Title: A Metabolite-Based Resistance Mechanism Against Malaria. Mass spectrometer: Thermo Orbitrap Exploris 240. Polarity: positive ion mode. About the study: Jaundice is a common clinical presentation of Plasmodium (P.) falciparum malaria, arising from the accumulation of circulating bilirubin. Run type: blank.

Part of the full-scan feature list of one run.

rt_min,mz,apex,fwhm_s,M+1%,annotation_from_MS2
0.92,114.091,1.9e6,9,-,C6H11NO [M+H]+
0.92,432.280,1.9e6,3,-,
0.92,476.306,1.5e6,4,-,
0.92,182.985,1.3e6,5,-,
0.92,639.619,1.2e6,3,34,
0.92,520.332,9.3e5,5,-,
0.92,564.358,8.5e5,4,-,
0.92,304.284,6.2e5,3,-,
0.92,608.384,4.7e5,4,-,
0.92,125.107,4.6e5,5,-,
0.92,652.410,4.0e5,4,-,
0.92,298.185,3.8e5,5,-,
0.92,228.232,3.8e5,3,-,
0.92,331.300,3.3e5,4,-,
0.92,186.221,3.0e5,4,-,
0.92,282.191,3.0e5,4,-,
0.92,139.123,2.9e5,6,-,
0.92,302.268,2.8e5,4,-,
0.92,314.181,2.8e5,5,-,
0.92,122.096,2.7e5,5,-,
0.92,209.138,2.5e5,4,-,
0.92,188.128,1.9e5,5,-,
0.92,138.091,1.6e5,7,-,
0.92,146.980,1.4e5,6,-,
0.92,223.154,1.4e5,5,-,
0.92,214.086,1.3e5,6,-,
0.92,298.180,1.3e5,5,-,
0.92,243.206,1.3e5,5,-,
0.92,72.072,1.2e5,4,-,
0.94,239.149,2.1e7,4,12,C10H23O6+
0.94,283.175,1.4e7,4,-,C12H27O7+
0.94,184.985,1.4e6,8,-,
0.94,328.232,1.4e6,5,-,
0.94,332.296,1.4e6,5,-,
0.94,284.206,1.3e6,5,-,
0.94,261.130,1.3e6,3,-,
0.94,277.104,1.0e6,6,-,
0.94,76.039,6.7e5,8,-,
0.94,186.981,6.1e5,7,-,
0.94,217.104,5.8e5,5,-,
0.94,196.126,5.2e5,5,-,
0.94,240.180,4.5e5,5,-,
0.94,133.086,2.7e5,3,-,
0.94,233.078,1.9e5,4,-,
0.94,143.959,1.9e5,4,-,
0.94,254.159,1.8e5,6,-,
0.94,111.519,1.4e5,5,-,
0.94,140.995,1.3e5,8,-,
0.94,200.107,1.3e5,6,-,
0.95,185.983,2.1e6,7,6,
0.95,111.091,1.4e6,5,-,C6H11N2+
0.95,194.117,1.0e6,6,-,
0.95,144.957,3.3e5,5,-,
0.95,171.149,3.0e5,28,-,C9H18N2O [M+H]+
0.95,167.013,1.7e5,6,-,
0.95,202.180,1.5e5,5,-,
0.95,223.988,1.4e5,7,-,
0.95,168.123,1.2e5,7,-,
0.97,102.127,3.4e5,8,-,C6H16N+
0.97,118.086,3.2e5,16,-,
0.97,151.096,3.1e5,8,-,C6H15O4+
0.97,113.107,1.6e5,28,-,C6H13N2+
0.97,64.016,1.5e5,15,-,
0.97,90.091,1.4e5,12,-,
0.99,98.071,1.2e6,4,-,
0.99,124.087,3.4e5,4,-,
1.02,243.183,1.2e5,10,27,
1.03,80.049,3.7e5,12,7,
1.06,74.096,1.9e6,4,-,
1.14,85.076,2.2e5,7,-,C4H9N2+
1.16,74.096,2.1e6,6,-,
1.20,74.096,2.2e6,11,5,
1.22,375.321,1.7e5,18,22,
1.23,74.060,5.2e5,13,-,
1.26,60.044,3.4e5,15,-,
1.28,85.076,1.5e6,6,-,C4H9N2+
1.29,101.071,3.4e5,10,-,C4H9N2O+
1.34,85.076,3.7e6,8,-,C4H9N2+
1.34,708.510,2.6e5,24,48,
1.36,85.076,3.0e6,6,-,C4H9N2+
1.39,74.096,2.0e6,4,-,
1.39,344.227,6.9e5,6,15,
1.40,300.201,3.3e6,5,13,C12H30NO7+
1.40,283.175,1.0e6,5,15,C12H26O7 [M+H]+
1.40,333.334,8.0e5,287,12,
1.40,328.232,6.5e5,5,16,
1.40,101.071,3.5e5,6,5,C4H9N2O+
1.40,144.982,2.1e5,17,-,
1.40,388.253,2.0e5,12,17,
1.40,287.080,1.6e5,262,-,
1.42,304.299,1.4e6,341,21,C21H38N [M]+
1.42,110.071,2.4e5,6,10,C5H8N3+
1.42,103.086,1.4e5,9,-,
1.42,432.279,1.3e5,13,19,
1.42,87.055,1.2e5,8,-,
1.43,85.076,8.4e6,4,4,C4H9N2+
1.43,288.289,5.2e6,4,18,
1.43,239.148,5.0e6,4,11,C10H23O6+
1.43,316.320,4.5e6,4,20,C19H42NO2+
1.43,256.175,1.9e6,4,10,
